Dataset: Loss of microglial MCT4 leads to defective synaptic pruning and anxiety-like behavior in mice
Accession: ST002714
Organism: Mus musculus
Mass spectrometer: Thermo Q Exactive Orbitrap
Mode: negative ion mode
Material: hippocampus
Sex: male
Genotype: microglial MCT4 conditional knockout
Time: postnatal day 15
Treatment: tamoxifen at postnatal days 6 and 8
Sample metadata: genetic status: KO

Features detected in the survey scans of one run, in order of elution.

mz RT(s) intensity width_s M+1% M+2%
135.055 254 7.2e3 56 - -
196.022 254 7.2e3 15 - -
256.854 254 6.8e3 15 - -
188.887 254 5.4e3 32 - -
114.988 254 5.2e3 15 - -
186.876 254 4.5e3 20 - -
322.873 254 4.4e3 13 - -
145.889 254 4.0e3 15 - -
149.034 254 3.4e3 5 - -
276.991 254 3.4e3 4 - -
82.028 255 9.6e4 61 - -
141.984 255 1.3e4 33 - -
136.961 255 1.2e4 15 - -
121.050 255 9.9e3 27 - -
144.976 255 9.3e3 6 - -
180.972 255 9.1e3 6 - -
128.958 255 8.5e3 14 - -
129.004 255 5.7e3 13 - -
108.044 255 5.0e3 29 - -
276.942 255 5.0e3 7 - -
184.889 255 4.7e3 32 - -
104.952 255 4.1e3 6 - -
123.038 255 3.7e3 7 - -
262.852 255 1.1e4 21 - -
181.875 255 6.8e3 18 - -
93.027 255 4.8e3 11 - -
154.011 255 4.3e3 17 - -
222.014 255 4.1e3 7 - -
234.932 255 4.1e3 5 - -
254.906 255 3.8e3 3 - -
96.044 255 3.5e3 6 - -
182.874 256 6.3e3 18 - -
242.941 256 4.3e3 14 - -
302.845 256 3.5e3 7 - -
261.853 256 5.3e3 21 - -
187.888 256 4.5e3 33 - -
180.874 256 4.2e3 17 - -
162.888 257 1.1e4 10 - -
177.902 257 4.2e3 8 - -
308.858 257 3.6e3 8 - -
116.923 258 1.0e4 11 - -
130.956 258 3.3e3 4 - -
259.853 259 8.1e3 20 - -
194.897 259 6.4e3 7 - -
339.796 259 4.5e3 27 - -
196.935 259 4.1e3 31 - -
240.858 259 3.7e3 6 - -
125.053 259 3.4e3 13 - -
171.076 259 3.4e3 48 - -
92.024 259 9.2e4 15 6 -
96.959 259 8.2e4 3 - -
74.023 259 8.2e4 15 - -
115.002 259 7.0e3 6 - -
136.968 259 6.5e3 34 - -
145.060 259 4.1e3 8 - -
158.897 259 3.4e3 3 - -
173.056 259 3.1e3 4 - -
86.023 260 8.7e4 18 - -
260.852 260 8.2e3 22 - -
116.932 260 7.5e3 9 - -
300.912 260 4.8e3 15 - -
192.889 260 4.1e3 13 - -
151.061 260 3.9e3 5 - -
99.055 260 3.7e3 11 - -
162.899 260 3.6e3 17 - -
190.887 260 7.5e3 34 - -
123.030 260 3.8e3 12 - -
116.958 260 3.6e3 6 - -
262.927 260 3.5e3 6 - -
161.889 262 1.1e4 4 - -
272.860 262 5.9e3 35 - -
234.932 262 3.7e3 4 - -
142.989 262 3.7e3 6 - -
165.040 262 3.5e3 40 - -
102.054 262 3.4e3 9 - -
149.034 262 3.4e3 5 - -
96.959 262 8.2e4 3 - -
191.056 262 3.7e3 6 - -
258.867 262 3.7e3 5 - -
114.055 262 3.7e3 10 - -
161.889 263 8.1e3 3 - -
258.852 263 4.6e3 16 - -
144.110 263 3.6e3 10 - -
137.023 263 3.5e3 3 - -
145.889 263 3.3e3 5 - -
303.083 264 3.7e3 5 - -
142.061 264 3.9e3 15 - -
159.101 264 3.0e3 4 - -
116.931 265 6.5e3 27 - -
136.014 265 3.5e3 7 - -
143.020 265 3.0e3 13 - -
95.979 266 9.8e4 5 - -
96.959 266 8.1e4 4 - -
103.013 266 7.9e4 12 - -
254.864 266 6.9e3 20 - -
177.040 266 3.4e3 9 - -
312.849 266 3.2e3 7 - -
74.023 266 9.4e4 8 - -
269.861 266 4.4e3 20 - -
161.889 267 7.0e3 4 - -
250.866 267 5.0e3 18 - -
266.862 267 4.1e3 20 - -
233.924 267 3.0e3 6 - -
115.002 267 6.6e3 3 - -
270.860 267 4.2e3 27 - -
212.988 267 3.9e3 12 - -
314.928 267 3.7e3 10 - -
300.912 267 3.3e3 6 - -
199.896 267 3.3e3 3 - -
133.922 267 3.0e3 7 - -
100.998 268 5.9e4 3 - -
94.976 268 1.3e4 11 - -
99.990 268 1.1e4 12 - -
258.867 268 4.4e3 5 - -
342.798 268 3.8e3 18 - -
255.866 268 3.4e3 11 - -
99.055 268 3.4e3 4 - -
130.094 268 3.1e3 7 - -
134.895 268 5.3e3 13 - -
206.897 268 5.1e3 4 - -
252.865 268 4.6e3 4 - -
336.795 268 4.2e3 27 - -
180.940 268 3.3e3 9 - -
103.013 269 8.2e4 6 - -
256.865 269 7.7e3 27 - -
108.027 269 3.6e3 8 - -
128.070 269 3.3e3 6 - -
115.002 269 5.2e3 5 - -
254.906 269 3.7e3 22 - -
168.041 270 3.8e3 4 - -
144.110 270 4.2e3 14 - -
142.978 270 3.4e3 7 - -
187.071 270 3.3e3 28 - -
177.902 270 3.1e3 7 - -
159.040 270 3.0e3 12 - -
116.923 271 8.1e3 12 - -
140.977 271 3.0e3 3 - -
142.024 271 3.4e3 7 - -
158.992 271 3.2e3 3 - -
161.889 272 7.0e3 5 - -
162.018 272 3.0e3 6 - -
274.906 273 3.6e3 5 - -
256.957 273 3.0e3 5 - -
258.867 273 4.2e3 7 - -
351.860 273 4.2e3 38 - -
177.040 273 4.1e3 4 - -
230.955 274 3.1e3 9 - -
98.023 275 9.6e4 2 - -
95.979 275 9.1e4 9 - -
76.968 275 8.8e4 3 - -
177.077 275 4.0e3 5 - -
125.023 275 3.4e3 35 - -
183.076 275 3.3e3 5 - -
161.889 276 6.8e3 3 - -
115.002 276 5.4e3 5 - -
317.922 276 3.0e3 8 - -
112.954 277 4.3e3 31 - -
126.904 277 3.0e3 5 - -
167.045 277 3.0e3 8 - -
86.023 277 9.3e4 32 - -
103.013 277 8.8e4 5 - -
136.014 277 3.7e3 5 - -
151.061 277 3.7e3 20 - -
201.025 277 3.2e3 3 - -
134.071 277 3.1e3 12 - -
200.910 279 3.3e3 23 - -
95.979 280 9.0e4 3 - -
195.938 280 3.0e3 7 - -
161.889 281 4.9e3 12 - -
184.072 281 3.0e3 4 - -
187.888 282 3.2e3 11 - -
76.968 282 8.7e4 11 - -
96.959 282 8.2e4 14 - -
94.982 282 1.2e4 15 - -
95.979 283 9.8e4 3 - -
116.923 283 6.9e3 8 - -
212.988 283 4.2e3 18 - -
145.061 283 3.8e3 6 - -
254.906 283 3.0e3 7 - -
100.998 284 5.4e4 5 - -
177.902 284 3.1e3 9 - -
208.108 285 3.2e3 16 - -
95.979 285 8.6e4 4 - -
113.034 285 6.4e4 38 - -
116.923 285 6.4e3 11 - -
167.982 285 3.0e3 9 - -
100.932 286 3.7e3 11 - -
134.895 286 3.5e3 7 - -
238.953 286 3.5e3 9 - -
146.071 286 3.4e3 9 - -
142.024 286 3.3e3 11 - -
114.055 286 3.1e3 8 - -
116.924 286 7.5e3 5 - -
140.070 286 3.3e3 5 - -
259.022 286 3.1e3 6 - -
153.021 286 3.0e3 12 - -
167.045 287 3.5e3 4 - -
334.797 288 3.3e3 9 - -
76.968 289 8.4e4 9 - -
95.983 289 3.4e3 27 - -
